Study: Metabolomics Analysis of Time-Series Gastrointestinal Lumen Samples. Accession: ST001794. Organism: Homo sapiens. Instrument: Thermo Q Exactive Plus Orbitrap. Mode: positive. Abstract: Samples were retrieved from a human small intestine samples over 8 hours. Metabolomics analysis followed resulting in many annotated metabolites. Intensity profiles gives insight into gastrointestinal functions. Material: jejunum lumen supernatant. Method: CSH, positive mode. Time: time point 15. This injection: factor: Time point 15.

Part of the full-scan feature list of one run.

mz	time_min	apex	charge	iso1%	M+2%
642.585	7.85	3.6e5	-	-	-
804.549	7.85	1.8e5	-	-	-
698.647	7.85	1.7e5	1	29	-
196.181	7.85	1.6e5	-	-	-
227.207	7.85	1.5e5	-	-	-
679.566	7.85	1.2e5	-	-	-
214.075	7.86	5.8e5	-	-	-
196.162	7.86	1.5e5	-	-	-
772.277	7.88	3.3e5	1	72	62
864.692	7.88	1.8e5	1	69	-
198.196	7.88	1.3e5	-	-	-
164.137	7.88	1.2e5	-	-	-
422.884	7.91	1.9e5	-	-	-
648.610	7.91	3.9e5	1	51	-
159.027	7.91	1.2e5	-	-	-
277.217	7.92	2.4e5	-	-	-
167.155	7.92	1.8e5	-	-	-
214.148	7.93	7.6e5	-	-	-
213.229	7.94	1.7e5	-	-	-
214.061	7.94	1.3e5	-	-	-
769.453	7.94	1.5e5	1	66	-
896.719	7.95	2.0e5	-	-	-
196.181	7.95	1.7e5	-	-	-
198.197	7.96	1.4e5	-	-	-
836.698	7.98	1.7e5	1	52	-
789.618	7.99	1.5e5	1	68	-
214.116	7.99	1.3e5	-	-	-
692.837	7.99	1.3e5	-	-	-
252.047	8.00	1.9e5	-	-	-
151.097	8.01	2.1e5	-	-	-
669.540	8.01	5.2e5	1	44	20
214.957	8.01	1.7e5	-	-	-
613.573	8.02	5.2e5	1	48	-
649.614	8.02	1.6e5	-	-	-
456.858	8.02	1.2e5	-	-	-
214.071	8.04	3.8e5	-	-	-
787.603	8.04	2.9e5	-	-	-
788.606	8.04	2.4e5	-	-	-
214.113	8.04	1.7e5	-	-	-
676.867	8.04	1.5e5	-	-	-
861.661	8.04	1.4e5	-	-	-
782.647	8.04	1.3e5	1	66	-
729.619	8.04	1.2e5	1	28	-
214.035	8.05	6.5e5	-	-	-
214.065	8.06	1.3e5	-	-	-
880.724	8.07	1.2e5	-	-	-
236.169	8.07	1.7e5	-	-	-
196.182	8.08	1.8e5	-	-	-
139.124	8.09	6.9e5	-	-	-
658.614	8.10	5.7e5	1	49	-
813.571	8.10	4.0e5	1	59	-
636.632	8.10	3.1e5	1	51	-
422.328	8.10	1.3e5	-	-	-
947.290	8.11	1.7e5	1	70	69
688.624	8.11	1.4e5	1	35	-
397.381	8.11	1.3e5	-	-	-
933.274	8.11	4.0e5	1	85	69
180.103	8.11	1.3e5	-	-	-
214.061	8.12	1.2e5	-	-	-
214.075	8.13	6.3e5	-	-	-
213.228	8.13	1.8e5	-	-	-
214.958	8.13	1.8e5	-	-	-
237.077	8.13	1.6e5	-	-	-
214.031	8.14	6.9e5	-	-	-
196.160	8.14	1.4e5	-	-	-
196.181	8.16	1.6e5	-	-	-
856.726	8.17	1.4e5	-	-	-
878.710	8.17	5.2e5	1	56	-
142.004	8.17	3.9e5	-	-	-
422.884	8.18	1.6e5	-	-	-
135.102	8.19	5.7e5	-	-	-
804.550	8.21	2.0e5	-	-	-
385.381	8.21	1.4e5	-	-	-
478.846	8.21	1.2e5	-	-	-
279.233	8.22	7.3e5	1	24	-
577.498	8.22	2.6e5	1	50	-
196.180	8.23	1.7e5	-	-	-
664.539	8.25	2.7e5	1	40	-
214.116	8.25	1.5e5	-	-	-
1272.131	8.26	1.6e5	1	86	-
642.606	8.27	6.9e5	1	50	15
607.568	8.27	4.2e5	1	48	-
142.004	8.27	3.7e5	-	-	-
715.548	8.27	1.4e5	-	-	-
663.535	8.28	5.5e5	-	-	-
153.139	8.28	2.5e5	-	-	-
422.328	8.28	1.3e5	-	-	-
1037.841	8.28	2.5e5	1	71	16
670.638	8.28	2.4e5	1	50	-
144.175	8.28	2.1e5	-	-	-
198.178	8.28	1.9e5	-	-	-
214.110	8.29	3.3e5	-	-	-
196.181	8.29	1.6e5	-	-	-
214.034	8.30	7.1e5	-	-	-
198.197	8.30	1.5e5	-	-	-
214.113	8.32	2.5e5	-	-	-
196.160	8.33	1.8e5	-	-	-
158.020	8.34	1.2e5	-	-	-
214.150	8.34	6.4e5	1	15	-
214.068	8.35	2.0e5	-	-	-
214.031	8.37	5.9e5	-	-	-
198.178	8.39	2.9e5	-	-	-
214.038	8.39	1.7e5	-	-	-
159.027	8.40	1.4e5	-	-	-
197.168	8.40	1.4e5	-	-	-
672.630	8.41	5.0e5	1	48	-
214.068	8.41	1.7e5	-	-	-
196.162	8.42	1.5e5	-	-	-
180.160	8.42	1.3e5	-	-	-
650.647	8.43	2.7e5	1	56	-
846.297	8.43	2.7e5	1	80	75
196.181	8.43	1.6e5	-	-	-
302.142	8.43	1.4e5	-	-	-
209.202	8.43	1.2e5	-	-	-
139.124	8.44	8.1e5	-	-	-
214.035	8.44	6.8e5	-	-	-
804.550	8.44	2.0e5	-	-	-
198.197	8.44	1.4e5	-	-	-
142.004	8.45	3.8e5	-	-	-
214.071	8.47	3.4e5	-	-	-
158.020	8.47	1.2e5	-	-	-
214.064	8.48	1.4e5	-	-	-
354.896	8.49	1.4e5	-	-	-
214.062	8.49	1.3e5	-	-	-
837.662	8.49	2.5e5	-	-	-
291.244	8.49	1.6e5	-	-	-
214.113	8.50	2.1e5	-	-	-
913.749	8.50	1.2e5	-	-	-
214.036	8.51	6.7e5	-	-	-
536.440	8.52	3.7e5	1	40	-
858.721	8.52	1.5e5	1	71	-
885.719	8.52	1.3e5	-	-	-
281.268	8.52	1.3e5	-	-	-
448.352	8.52	1.2e5	-	-	-
456.858	8.52	1.2e5	-	-	-
397.381	8.52	1.3e5	-	-	-
220.168	8.52	1.2e5	-	-	-
214.147	8.53	7.4e5	-	-	-
214.031	8.55	6.5e5	-	-	-
864.728	8.56	1.4e5	1	70	-
817.614	8.57	1.9e5	-	-	-
297.263	8.57	1.6e5	-	-	-
142.004	8.58	4.3e5	-	-	-
195.187	8.58	1.5e5	-	-	-
1007.294	8.59	2.6e5	1	94	99
214.110	8.59	3.1e5	-	-	-
1021.309	8.59	1.3e5	1	87	83
214.031	8.61	6.0e5	-	-	-
196.181	8.61	1.6e5	-	-	-
213.229	8.62	1.6e5	-	-	-
198.197	8.62	1.3e5	-	-	-
741.618	8.62	1.2e5	1	37	-
422.328	8.63	1.4e5	-	-	-
142.004	8.64	3.8e5	-	-	-
196.160	8.64	1.7e5	-	-	-
237.077	8.68	1.4e5	-	-	-
795.632	8.70	5.1e5	1	59	18
833.588	8.70	5.0e5	1	54	-
882.737	8.70	3.1e5	-	-	-
896.753	8.70	2.9e5	1	65	17
291.233	8.70	2.4e5	-	-	-
839.670	8.70	2.3e5	-	-	-
853.685	8.70	1.3e5	1	35	-
883.740	8.71	2.7e5	1	43	-
214.068	8.72	1.9e5	-	-	-
835.593	8.72	1.4e5	-	-	-
214.034	8.75	7.8e5	1	12	-
196.181	8.75	1.6e5	-	-	-
214.146	8.76	7.1e5	-	-	-
771.608	8.76	2.5e5	-	-	-
214.150	8.78	5.1e5	-	-	-
787.582	8.78	1.8e5	-	-	-
214.113	8.78	2.4e5	-	-	-
214.064	8.78	1.7e5	-	-	-
196.161	8.78	1.5e5	-	-	-
281.268	8.79	1.4e5	-	-	-
214.030	8.81	5.1e5	-	-	-
180.103	8.81	1.5e5	-	-	-
198.197	8.82	1.4e5	-	-	-
449.339	8.84	2.9e5	-	-	-
258.151	8.84	2.3e5	-	-	-
278.894	8.84	1.8e5	-	-	-
178.135	8.84	1.3e5	-	-	-
142.004	8.85	4.2e5	-	-	-
469.331	8.85	1.3e5	-	-	-
214.110	8.86	2.6e5	-	-	-
772.615	8.86	2.3e5	-	-	-
180.160	8.86	1.5e5	-	-	-
397.380	8.86	1.4e5	-	-	-
768.669	8.87	1.8e5	-	-	-
769.672	8.87	1.5e5	-	-	-
291.244	8.91	1.4e5	-	-	-
214.031	8.92	6.7e5	-	-	-
920.316	8.93	1.7e5	1	65	65
410.858	8.93	1.7e5	-	-	-
334.237	8.94	1.8e5	-	-	-
196.160	8.95	1.6e5	-	-	-
159.027	8.96	1.6e5	-	-	-
346.882	8.98	1.4e5	-	-	-
581.529	9.01	3.7e5	1	38	-
237.077	9.01	1.8e5	-	-	-
196.162	9.01	1.5e5	-	-	-
214.150	9.02	5.8e5	-	-	-
533.529	9.02	3.7e5	1	38	-
597.503	9.02	2.1e5	1	49	-
214.034	9.03	7.1e5	-	-	-
142.004	9.03	4.2e5	-	-	-
1083.313	9.03	3.0e5	-	-	-
1095.327	9.04	1.7e5	1	78	65
414.870	9.04	1.5e5	-	-	-
214.030	9.04	5.1e5	-	-	-
1081.313	9.04	2.5e5	1	94	-
1084.312	9.05	1.8e5	-	-	-
745.613	9.06	3.9e5	-	-	-
294.252	9.07	2.0e5	-	-	-
315.231	9.08	1.3e5	-	-	-
213.229	9.09	2.0e5	-	-	-
214.958	9.09	2.0e5	-	-	-
761.587	9.09	1.3e5	1	31	-
138.128	9.10	1.6e5	-	-	-
746.616	9.10	2.1e5	-	-	-
214.068	9.10	1.7e5	-	-	-
768.688	9.10	1.3e5	-	-	-
743.634	9.11	2.1e5	1	61	-
214.030	9.12	6.1e5	-	-	-
278.894	9.13	1.5e5	-	-	-
210.059	9.13	1.3e5	-	-	-
214.117	9.13	1.4e5	-	-	-
214.145	9.14	5.0e5	-	-	-
284.911	9.14	1.6e5	-	-	-
197.168	9.15	1.2e5	-	-	-
214.113	9.16	2.0e5	-	-	-
196.162	9.16	1.3e5	-	-	-
218.152	9.16	1.3e5	-	-	-
198.197	9.18	1.3e5	-	-	-
214.145	9.19	7.1e5	-	-	-
214.030	9.19	5.5e5	-	-	-
158.020	9.19	1.3e5	-	-	-
214.035	9.22	7.5e5	-	-	-
217.106	9.22	2.7e5	-	-	-
350.256	9.22	1.6e5	-	-	-
196.158	9.22	1.3e5	-	-	-
239.226	9.24	3.1e5	-	-	-
214.064	9.24	1.8e5	-	-	-
252.047	9.25	2.4e5	-	-	-
196.181	9.25	1.8e5	-	-	-
186.222	9.25	1.6e5	-	-	-
214.068	9.26	2.4e5	-	-	-
803.547	9.27	5.6e5	-	-	-
214.106	9.27	5.4e5	-	-	-
187.058	9.27	2.9e5	-	-	-
181.170	9.27	1.3e5	-	-	-
196.160	9.28	1.7e5	-	-	-
398.899	9.28	1.4e5	-	-	-
841.613	9.28	1.4e5	1	39	-
1043.843	9.28	1.3e5	-	-	-
214.145	9.29	5.8e5	-	-	-
180.103	9.29	1.7e5	-	-	-
158.020	9.29	1.3e5	-	-	-
196.181	9.30	1.7e5	-	-	-
490.871	9.30	1.5e5	-	-	-
422.328	9.31	1.2e5	-	-	-
142.004	9.31	3.9e5	-	-	-
211.194	9.32	2.0e5	-	-	-
198.197	9.32	1.3e5	-	-	-
139.124	9.35	7.7e5	-	-	-
183.194	9.35	1.4e5	-	-	-
352.247	9.37	1.3e5	-	-	-
336.252	9.38	3.2e5	-	-	-
173.079	9.38	2.3e5	-	-	-
304.262	9.38	1.4e5	-	-	-
804.550	9.38	2.6e5	-	-	-
214.957	9.39	1.6e5	-	-	-
214.146	9.40	6.0e5	-	-	-
214.117	9.40	1.3e5	-	-	-
196.162	9.41	1.3e5	-	-	-
602.862	9.41	1.2e5	-	-	-
196.181	9.41	1.5e5	-	-	-
702.866	9.41	1.3e5	-	-	-
139.124	9.42	7.4e5	-	-	-
1155.332	9.42	2.0e5	1	81	104
885.676	9.42	1.3e5	1	73	-
1128.322	9.44	7.2e5	1	96	105
198.197	9.45	1.6e5	-	-	-
215.106	9.45	1.2e5	-	-	-
466.887	9.46	1.8e5	-	-	-
397.381	9.47	2.2e5	1	20	-
214.068	9.47	1.9e5	-	-	-
548.469	9.47	1.3e5	-	-	-
198.178	9.48	3.2e5	1	15	-
140.998	9.48	1.5e5	-	-	-
760.826	9.48	1.3e5	-	-	-
214.148	9.49	7.6e5	-	-	-
794.685	9.49	5.4e5	1	47	-
749.626	9.49	5.1e5	1	74	-
790.587	9.49	2.7e5	-	-	-
191.660	9.49	2.1e5	-	-	-
793.666	9.49	2.0e5	-	-	-
298.275	9.49	2.0e5	-	-	-
837.737	9.49	1.9e5	-	-	-
214.064	9.49	1.9e5	-	-	-
422.328	9.49	1.8e5	-	-	-
534.454	9.49	1.7e5	-	-	-
399.396	9.49	1.4e5	-	-	-
666.838	9.50	1.2e5	-	-	-
200.193	9.50	1.7e5	-	-	-
214.120	9.50	1.3e5	-	-	-
158.035	9.51	1.4e5	-	-	-
863.695	9.52	6.8e5	1	65	-
297.263	9.52	2.0e5	-	-	-
341.318	9.52	1.7e5	-	-	-
907.732	9.53	3.0e5	-	-	-
213.229	9.53	1.7e5	-	-	-
964.816	9.54	4.3e5	1	72	26
936.784	9.54	2.2e5	1	49	-
583.545	9.54	2.6e5	-	-	-
142.004	9.55	3.6e5	-	-	-
490.871	9.55	1.4e5	-	-	-
901.651	9.56	3.6e5	1	62	41
865.702	9.56	1.4e5	-	-	-
135.102	9.57	5.4e5	-	-	-
125.108	9.57	5.8e5	-	-	-
198.197	9.57	1.4e5	-	-	-
139.123	9.58	7.9e5	-	-	-
214.031	9.58	6.9e5	-	-	-
210.059	9.58	1.6e5	-	-	-
196.162	9.58	1.3e5	-	-	-
776.682	9.59	4.4e5	1	54	-
771.726	9.59	3.0e5	1	55	-
792.655	9.59	1.3e5	-	-	-
214.145	9.60	6.1e5	-	-	-
214.110	9.60	3.6e5	-	-	-
130.162	9.60	2.2e5	-	-	-
196.160	9.60	1.6e5	-	-	-
711.608	9.61	5.6e5	1	51	-
706.652	9.61	3.2e5	1	58	13
178.134	9.61	1.4e5	-	-	-
727.581	9.62	2.1e5	1	61	-
213.233	9.63	1.4e5	-	-	-
761.645	9.63	1.4e5	1	51	-
342.870	9.63	1.2e5	-	-	-
214.113	9.63	2.1e5	-	-	-
466.887	9.66	1.7e5	-	-	-
142.004	9.67	4.3e5	-	-	-
744.854	9.67	1.3e5	-	-	-
196.180	9.68	1.6e5	-	-	-
469.331	9.69	1.5e5	-	-	-
448.352	9.69	1.3e5	-	-	-
318.242	9.70	4.3e5	-	-	-
198.197	9.70	1.4e5	-	-	-
214.116	9.70	1.6e5	-	-	-
281.268	9.72	1.3e5	-	-	-
196.181	9.73	1.8e5	-	-	-
304.262	9.73	1.5e5	-	-	-
215.106	9.73	1.4e5	-	-	-
125.108	9.73	5.9e5	-	-	-
214.034	9.76	8.1e5	-	-	-
237.077	9.78	1.7e5	-	-	-
1229.348	9.79	1.3e5	1	110	-
1204.340	9.81	6.1e5	1	63	44
1202.341	9.81	4.9e5	1	97	-
291.244	9.81	1.4e5	-	-	-
1245.365	9.81	1.4e5	-	-	-
214.106	9.82	5.2e5	-	-	-
602.862	9.82	1.5e5	-	-	-
1041.829	9.84	2.6e5	1	72	-
743.633	9.84	1.9e5	1	52	-
210.059	9.84	1.7e5	-	-	-
803.547	9.85	5.3e5	-	-	-
378.299	9.85	1.3e5	-	-	-
228.234	9.85	1.2e5	-	-	-
449.339	9.86	2.7e5	-	-	-
214.064	9.86	1.9e5	-	-	-
196.181	9.88	1.7e5	-	-	-
302.142	9.88	1.3e5	-	-	-
214.151	9.93	4.3e5	-	-	-
196.167	9.94	4.3e5	-	-	-
142.004	9.94	3.4e5	-	-	-
216.082	9.94	1.4e5	-	-	-
214.033	9.94	7.6e5	-	-	-
469.331	9.94	1.5e5	-	-	-
804.550	9.95	2.3e5	-	-	-
744.854	9.95	1.4e5	-	-	-
227.207	9.96	1.4e5	-	-	-
173.079	9.97	2.3e5	-	-	-
214.113	9.97	1.5e5	-	-	-
214.035	9.98	7.4e5	-	-	-
139.124	10.00	7.3e5	-	-	-
214.031	10.01	6.8e5	-	-	-
214.146	10.01	6.6e5	-	-	-
214.063	10.01	1.3e5	-	-	-
196.220	10.02	1.2e5	-	-	-
198.197	10.03	1.5e5	-	-	-
196.181	10.03	1.7e5	-	-	-
719.576	10.03	1.4e5	1	37	-
214.115	10.04	1.3e5	-	-	-
213.229	10.05	1.8e5	-	-	-
214.957	10.05	1.8e5	-	-	-
214.031	10.06	6.0e5	-	-	-
682.652	10.06	5.0e5	1	45	7
